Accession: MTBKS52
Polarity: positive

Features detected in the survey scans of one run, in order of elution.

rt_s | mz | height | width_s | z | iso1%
51 | 120.067 | 3.5e1 | 4 | - | -
52 | 203.060 | 4.3e1 | 3 | - | -
52 | 109.033 | 1.0e1 | 3 | - | -
53 | 564.223 | 2.3e1 | 2 | - | -
54 | 116.046 | 2.1e1 | 3 | - | -
56 | 149.067 | 1.0e1 | 6 | - | -
56 | 187.113 | 2.6e1 | 2 | - | -
56 | 189.044 | 2.6e1 | 4 | - | -
56 | 129.061 | 1.9e1 | 3 | - | -
56 | 1190.452 | 1.7e1 | 3 | - | -
57 | 603.170 | 2.6e1 | 3 | - | -
57 | 115.044 | 2.4e1 | 4 | - | -
57 | 713.714 | 2.0e1 | 3 | - | -
57 | 112.054 | 2.0e1 | 3 | - | -
57 | 308.099 | 1.6e1 | 3 | - | -
57 | 258.121 | 1.4e1 | 4 | - | -
57 | 1080.280 | 3.7e1 | 3 | - | -
57 | 219.100 | 3.4e1 | 2 | - | -
57 | 397.043 | 3.1e1 | 4 | - | -
57 | 805.188 | 2.0e1 | 4 | - | -
57 | 1178.256 | 1.7e1 | 4 | - | -
57 | 1544.380 | 1.6e1 | 4 | - | -
57 | 383.430 | 1.2e1 | 5 | - | -
58 | 777.136 | 2.2e1 | 5 | - | -
59 | 494.025 | 2.4e1 | 4 | - | -
59 | 874.094 | 2.4e1 | 3 | - | -
60 | 105.117 | 9.1e0 | 7 | - | -
61 | 460.214 | 4.3e1 | 2 | - | -
61 | 495.026 | 4.1e1 | 7 | - | -
61 | 205.957 | 2.4e1 | 11 | - | -
61 | 102.060 | 8.1e0 | 4 | - | -
62 | 286.936 | 1.4e1 | 4 | - | -
62 | 147.086 | 1.6e1 | 4 | - | -
62 | 116.082 | 1.3e1 | 6 | - | -
62 | 285.919 | 7.1e0 | 8 | - | -
63 | 494.015 | 1.7e1 | 3 | - | -
63 | 393.995 | 1.3e1 | 7 | - | -
63 | 247.048 | 2.6e1 | 5 | - | -
63 | 315.937 | 9.4e0 | 3 | - | -
64 | 127.048 | 2.0e1 | 6 | - | -
